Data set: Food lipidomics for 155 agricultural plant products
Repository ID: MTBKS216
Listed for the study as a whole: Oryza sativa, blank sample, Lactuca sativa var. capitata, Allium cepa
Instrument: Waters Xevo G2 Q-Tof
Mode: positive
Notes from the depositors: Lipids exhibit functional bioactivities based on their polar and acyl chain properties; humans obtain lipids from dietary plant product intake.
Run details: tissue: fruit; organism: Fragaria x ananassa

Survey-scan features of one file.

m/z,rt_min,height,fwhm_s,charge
1046.779,11.28,5.2e2,4,-
1045.759,11.28,5.0e2,4,-
427.381,11.28,5.8e2,3,-
149.026,11.29,6.6e2,12,-
190.956,11.29,7.2e2,4,-
114.093,11.29,3.6e2,3,-
981.903,11.29,3.1e2,2,-
149.023,11.30,6.0e2,4,-
156.146,11.30,3.3e2,2,-
995.926,11.30,5.4e2,1,-
990.937,11.31,4.5e2,4,-
982.930,11.31,2.3e2,2,-
142.126,11.31,3.5e2,3,-
207.174,11.32,2.4e2,1,-
450.355,11.32,2.8e2,2,-
129.102,11.33,4.0e2,3,-
1044.772,11.33,3.5e2,1,1
125.105,11.33,2.8e2,2,-
207.161,11.33,3.3e2,2,-
427.375,11.33,3.2e2,2,-
217.112,11.33,2.4e2,2,-
125.109,11.34,5.7e2,2,-
111.095,11.34,3.7e2,4,-
990.923,11.34,2.3e2,4,-
128.109,11.34,8.4e2,2,-
151.125,11.34,4.6e2,3,-
1067.003,11.34,3.6e2,2,-
301.211,11.35,3.5e2,1,-
980.914,11.35,2.8e2,2,-
149.021,11.35,5.8e2,2,-
147.930,11.36,8.5e2,3,-
188.951,11.36,3.8e2,3,-
183.145,11.36,3.5e2,3,-
450.369,11.36,3.4e2,2,-
188.958,11.37,9.5e2,23,-
169.134,11.37,8.6e2,3,-
183.150,11.38,4.7e2,3,-
129.104,11.38,4.2e2,2,-
896.789,11.38,3.1e2,1,-
219.175,11.38,2.7e2,3,-
171.150,11.39,4.4e2,3,-
167.036,11.39,2.6e2,4,-
142.123,11.39,3.3e2,3,-
128.102,11.39,2.6e2,2,-
129.066,11.39,2.3e2,1,-
427.381,11.40,4.1e2,2,-
241.207,11.40,3.9e2,1,-
301.225,11.40,2.7e2,2,-
158.151,11.40,2.7e2,2,-
165.140,11.40,2.4e2,2,-
114.095,11.40,3.2e2,3,-
450.357,11.40,2.8e2,3,-
155.122,11.40,2.6e2,2,-
114.091,11.40,4.0e2,2,-
151.124,11.41,3.0e2,4,-
279.157,11.42,2.6e2,2,-
157.132,11.42,2.2e2,1,-
427.365,11.42,4.7e2,2,-
111.093,11.43,4.9e2,11,-
301.214,11.43,4.5e2,2,-
392.281,11.43,3.8e2,2,-
151.096,11.43,2.2e2,2,-
129.106,11.43,4.1e2,2,-
158.152,11.43,3.7e2,1,-
1016.989,11.44,6.6e2,2,-
155.124,11.44,2.6e2,4,-
714.506,11.44,2.3e2,2,-
183.153,11.44,3.6e2,2,-
137.107,11.44,3.5e2,1,-
327.087,11.44,2.2e2,2,-
1016.943,11.45,3.6e2,2,-
129.103,11.46,3.5e2,2,-
450.361,11.46,3.0e2,2,-
139.121,11.46,3.4e2,3,-
998.971,11.46,2.3e2,2,-
392.288,11.47,3.6e2,2,-
338.339,11.47,2.5e2,5,-
898.781,11.47,2.4e2,3,-
219.178,11.47,3.6e2,2,-
139.125,11.48,3.7e2,7,-
1196.133,11.48,2.6e2,4,-
1195.156,11.49,2.6e2,2,-
171.148,11.49,5.7e2,2,-
894.726,11.49,3.6e2,2,-
128.104,11.50,7.3e2,2,-
158.158,11.50,2.5e2,4,-
956.916,11.50,4.1e2,3,1
149.022,11.51,7.6e2,3,-
125.109,11.51,7.1e2,1,-
450.352,11.51,4.0e2,1,-
392.280,11.51,3.3e2,2,-
151.130,11.51,2.3e2,3,-
392.300,11.52,3.7e2,1,-
301.220,11.53,4.5e2,3,-
114.093,11.53,4.3e2,4,-
158.155,11.53,2.4e2,3,-
149.025,11.54,9.1e2,10,-
301.215,11.54,4.1e2,4,-
302.221,11.55,3.0e2,2,-
171.132,11.55,2.6e2,5,-
219.174,11.55,2.2e2,3,-
188.961,11.56,7.1e2,5,-
125.098,11.56,3.0e2,3,-
151.124,11.56,4.8e2,3,-
427.367,11.56,4.4e2,1,-
137.110,11.56,2.4e2,2,-
171.136,11.56,2.3e2,2,-
207.156,11.57,4.0e2,2,-
171.152,11.57,4.4e2,3,-
714.518,11.57,3.3e2,1,-
190.959,11.58,1.0e3,8,-
155.120,11.59,3.2e2,2,-
114.095,11.59,3.1e2,2,-
451.369,11.59,2.2e2,2,-
158.158,11.59,2.4e2,1,-
183.149,11.60,4.6e2,3,-
207.161,11.60,2.5e2,2,-
167.034,11.60,5.7e2,2,-
427.380,11.61,4.9e2,10,-
338.340,11.61,5.0e2,1,-
234.057,11.61,2.6e2,2,-
147.933,11.62,8.7e2,8,-
131.103,11.62,4.4e2,2,-
111.098,11.62,2.4e2,2,-
784.584,11.62,4.1e2,1,-
156.138,11.62,3.9e2,3,-
130.052,11.62,2.4e2,2,-
128.110,11.63,6.0e2,3,-
427.372,11.63,3.2e2,2,-
118.090,11.64,3.2e2,4,-
199.175,11.64,2.5e2,4,-
170.155,11.64,3.2e2,2,-
758.570,11.64,2.2e2,3,-
237.191,11.65,4.3e2,2,-
139.122,11.65,4.3e2,3,-
149.931,11.66,9.2e2,3,-
129.103,11.66,4.7e2,12,-
137.104,11.66,4.3e2,1,-
207.161,11.66,4.2e2,2,-
338.343,11.66,3.1e2,2,-
167.037,11.67,6.0e2,2,-
171.149,11.67,4.4e2,2,-
392.283,11.67,4.7e2,2,-
169.128,11.68,6.6e2,3,-
125.113,11.68,2.7e2,3,-
111.093,11.69,5.2e2,7,-
427.380,11.69,3.4e2,6,-
279.161,11.70,3.5e2,1,-
198.161,11.70,2.3e2,2,-
207.162,11.70,4.0e2,3,-
142.123,11.71,2.9e2,5,-
167.035,11.71,3.3e2,3,-
155.120,11.71,2.8e2,5,-
151.124,11.72,4.4e2,7,-
183.155,11.72,3.3e2,4,-
896.772,11.72,2.8e2,3,-
217.106,11.72,2.3e2,2,-
190.960,11.73,7.5e2,10,-
183.145,11.73,4.5e2,2,-
419.303,11.74,5.3e2,2,-
150.026,11.74,2.3e2,3,-
155.122,11.74,3.8e2,2,-
139.124,11.74,3.7e2,5,-
251.185,11.74,3.4e2,3,-
137.109,11.74,3.4e2,4,-
392.290,11.75,4.1e2,2,-
128.111,11.75,5.0e2,3,-
279.160,11.75,3.7e2,3,-
450.366,11.75,3.1e2,1,-
142.120,11.76,2.4e2,2,-
1069.014,11.76,6.8e2,2,-
198.156,11.76,3.7e2,2,-
172.170,11.76,2.6e2,2,-
125.106,11.77,4.1e2,1,-
338.348,11.77,3.0e2,2,-
199.166,11.77,2.5e2,3,-
1068.977,11.77,2.7e2,3,-
199.172,11.77,2.7e2,3,-
128.106,11.78,5.8e2,2,-
114.090,11.78,3.8e2,1,-
149.025,11.78,7.6e2,6,-
139.121,11.79,5.0e2,2,-
167.034,11.79,4.4e2,2,-
183.155,11.79,3.6e2,2,-
1069.992,11.79,2.8e2,2,-
338.342,11.79,2.8e2,2,-
279.148,11.79,2.8e2,2,-
209.078,11.79,2.2e2,2,-
188.960,11.80,6.5e2,2,-
151.126,11.80,4.8e2,2,-
279.164,11.80,3.6e2,1,-
279.155,11.81,4.0e2,3,-
894.734,11.81,2.2e2,4,-
427.382,11.81,4.0e2,4,-
207.159,11.81,3.9e2,3,-
151.119,11.82,5.8e2,1,-
219.175,11.82,2.8e2,7,-
155.122,11.82,4.5e2,3,-
237.173,11.83,2.4e2,3,-
199.169,11.83,3.6e2,5,-
139.121,11.83,4.9e2,2,-
156.139,11.83,3.0e2,6,-
758.544,11.83,2.6e2,2,-
190.962,11.85,5.9e2,7,-
139.126,11.85,4.7e2,3,-
129.102,11.85,4.6e2,3,-
419.311,11.85,3.0e2,2,-
114.093,11.85,3.0e2,9,-
190.958,11.85,9.0e2,7,-
111.094,11.85,6.2e2,2,-
427.390,11.85,2.8e2,3,-
450.360,11.85,2.2e2,4,-
982.932,11.86,5.9e2,2,-
219.170,11.86,2.4e2,2,-
167.034,11.88,3.9e2,5,-
207.151,11.88,2.4e2,3,-
392.285,11.88,3.1e2,3,-
155.119,11.88,5.0e2,2,-
111.091,11.88,4.2e2,3,-
125.107,11.88,3.8e2,6,-
188.958,11.89,7.3e2,3,-
209.079,11.89,5.6e2,1,-
170.130,11.89,9.0e2,2,-
183.148,11.91,5.4e2,3,-
142.122,11.91,3.9e2,3,-
171.147,11.91,5.3e2,1,-
139.123,11.91,5.1e2,3,-
128.109,11.91,4.0e2,3,-
188.960,11.92,8.7e2,2,-
983.929,11.92,6.6e2,4,-
338.344,11.93,2.7e2,6,-
714.508,11.93,2.3e2,5,-
207.159,11.93,3.3e2,3,-
199.169,11.94,3.5e2,2,-
155.112,11.94,3.1e2,2,-
142.126,11.94,2.2e2,2,-
167.031,11.95,4.7e2,3,-
151.123,11.95,4.3e2,3,-
392.288,11.95,3.8e2,4,-
114.091,11.95,2.6e2,2,-
128.102,11.96,7.6e2,2,-
129.107,11.96,3.2e2,2,-
782.570,11.96,2.8e2,2,-
199.165,11.96,3.3e2,2,-
190.959,11.97,7.0e2,2,-
171.151,11.97,5.1e2,4,-
139.128,11.97,2.7e2,3,-
982.940,11.97,2.6e2,1,-
128.112,11.97,2.8e2,2,-
237.177,11.97,2.6e2,2,-
171.129,11.97,2.2e2,2,-
125.111,11.98,5.8e2,5,-
114.094,11.98,2.9e2,2,-
142.123,11.98,5.0e2,3,-
137.105,11.99,3.0e2,3,-
392.292,12.00,4.6e2,3,-
896.784,12.00,2.4e2,3,-
207.160,12.00,4.4e2,3,-
169.131,12.01,1.0e3,3,-
149.935,12.01,6.6e2,3,-
171.146,12.01,4.3e2,3,-
128.107,12.02,7.5e2,6,-
190.960,12.02,7.0e2,1,-
327.079,12.02,2.4e2,2,-
209.082,12.02,2.2e2,1,-
279.159,12.03,3.9e2,5,-
241.206,12.03,3.0e2,2,-
142.128,12.03,2.3e2,2,-
150.027,12.04,2.4e2,2,-
198.163,12.04,3.1e2,2,-
209.153,12.04,2.2e2,1,-
190.957,12.05,7.5e2,2,-
111.092,12.05,5.9e2,3,-
149.024,12.05,8.5e2,10,-
167.034,12.05,4.0e2,3,-
129.103,12.06,4.6e2,10,-
130.051,12.06,3.3e2,2,-
183.149,12.07,4.5e2,5,-
142.124,12.07,4.0e2,2,-
171.152,12.07,3.7e2,3,-
137.110,12.07,2.3e2,4,-
338.340,12.07,3.4e2,5,-
151.124,12.08,4.6e2,4,-
155.119,12.08,3.1e2,6,-
427.375,12.08,4.6e2,11,-
896.769,12.08,2.4e2,4,-
188.955,12.09,7.4e2,2,-
392.288,12.09,4.3e2,3,-
137.107,12.09,2.6e2,2,-
197.165,12.11,4.8e2,2,-
163.138,12.11,3.2e2,2,-
419.325,12.11,2.2e2,2,-
188.960,12.11,8.3e2,4,-
207.160,12.11,3.8e2,1,-
251.184,12.11,2.8e2,2,-
170.156,12.11,2.3e2,2,-
190.958,12.12,7.3e2,5,-
301.219,12.12,3.6e2,3,-
392.295,12.12,2.8e2,4,-
279.095,12.12,2.2e2,2,-
158.157,12.13,2.4e2,1,-
118.088,12.13,2.9e2,3,-
149.932,12.14,1.0e3,14,-
392.278,12.14,2.9e2,3,-
183.146,12.14,4.4e2,2,-
142.122,12.14,3.6e2,1,-
149.023,12.15,9.8e2,1,-
427.380,12.16,9.3e2,1,-
171.152,12.16,3.6e2,4,-
170.151,12.16,2.4e2,2,-
209.081,12.17,3.3e2,2,-
142.122,12.17,4.1e2,1,-
420.318,12.17,3.9e2,2,-
894.752,12.17,4.0e2,1,-
183.102,12.18,3.4e2,2,-
156.140,12.18,2.4e2,3,-
167.034,12.18,4.9e2,2,-
114.093,12.19,6.2e2,3,-
301.218,12.19,4.4e2,5,-
128.105,12.19,3.5e2,4,-
338.344,12.19,2.7e2,6,-
207.163,12.19,2.6e2,5,-
125.108,12.20,5.4e2,3,-
207.152,12.21,6.3e2,2,-
279.160,12.21,3.7e2,2,-
427.370,12.22,6.6e2,2,-
139.126,12.22,4.1e2,4,-
158.150,12.22,3.7e2,2,-
118.085,12.22,3.4e2,2,-
199.179,12.22,2.4e2,4,-
190.968,12.22,4.7e2,2,-
183.150,12.22,4.2e2,5,-
137.108,12.22,2.6e2,4,-
111.093,12.23,6.4e2,6,-
392.283,12.23,3.6e2,6,-
156.136,12.23,2.2e2,4,-
139.123,12.25,2.8e2,4,-
155.119,12.25,3.3e2,4,-
419.315,12.25,2.2e2,3,-
142.121,12.27,2.8e2,2,-
149.929,12.27,7.4e2,3,-
167.030,12.28,3.7e2,2,-
450.357,12.28,5.6e2,2,-
219.175,12.28,2.5e2,3,-
279.155,12.28,2.4e2,5,-
171.147,12.29,4.2e2,4,-
392.289,12.29,3.6e2,2,-
155.114,12.30,6.8e2,1,-
114.085,12.30,6.6e2,2,-
151.115,12.30,2.9e2,2,-
338.340,12.30,2.4e2,2,-
139.122,12.31,4.2e2,2,-
188.957,12.31,8.6e2,7,-
392.276,12.31,2.6e2,4,-
279.161,12.31,3.6e2,5,-
427.372,12.32,5.6e2,2,-
301.214,12.32,3.6e2,3,-
167.040,12.32,2.9e2,3,-
149.924,12.33,4.9e2,2,-
183.148,12.33,4.0e2,6,-
419.318,12.33,2.2e2,2,-
156.135,12.34,2.3e2,3,-
198.157,12.34,2.3e2,3,-
111.091,12.35,4.5e2,6,-
392.297,12.35,4.1e2,2,-
149.932,12.35,7.9e2,5,-
128.104,12.35,5.2e2,4,-
129.104,12.35,4.7e2,3,-
183.146,12.36,6.1e2,4,-
130.049,12.36,2.7e2,3,-
207.154,12.36,2.3e2,2,-
137.103,12.36,2.3e2,3,-
125.109,12.36,6.2e2,1,-
190.960,12.36,5.9e2,2,-
142.119,12.36,2.5e2,2,-
171.150,12.37,4.9e2,5,-
219.166,12.37,2.9e2,2,-
111.086,12.37,3.5e2,2,-
413.265,12.37,2.3e2,2,-
188.962,12.38,4.7e2,2,-
128.107,12.38,4.4e2,5,-
190.956,12.39,7.5e2,2,-
392.289,12.39,4.2e2,3,-
301.219,12.39,3.3e2,4,-
151.118,12.39,3.8e2,2,-
151.123,12.40,5.3e2,4,-
413.262,12.40,2.4e2,2,-
436.344,12.41,2.6e2,2,-
450.361,12.41,2.6e2,2,-
128.099,12.41,2.4e2,3,-
279.163,12.42,2.8e2,2,-
149.931,12.43,8.0e2,16,-
149.023,12.43,7.9e2,3,-
279.156,12.43,5.0e2,2,-
137.102,12.43,3.4e2,1,-
114.088,12.43,2.4e2,3,-
139.121,12.44,3.8e2,5,-
142.123,12.44,3.4e2,3,-
241.202,12.44,2.8e2,3,-
169.133,12.44,1.0e3,26,-
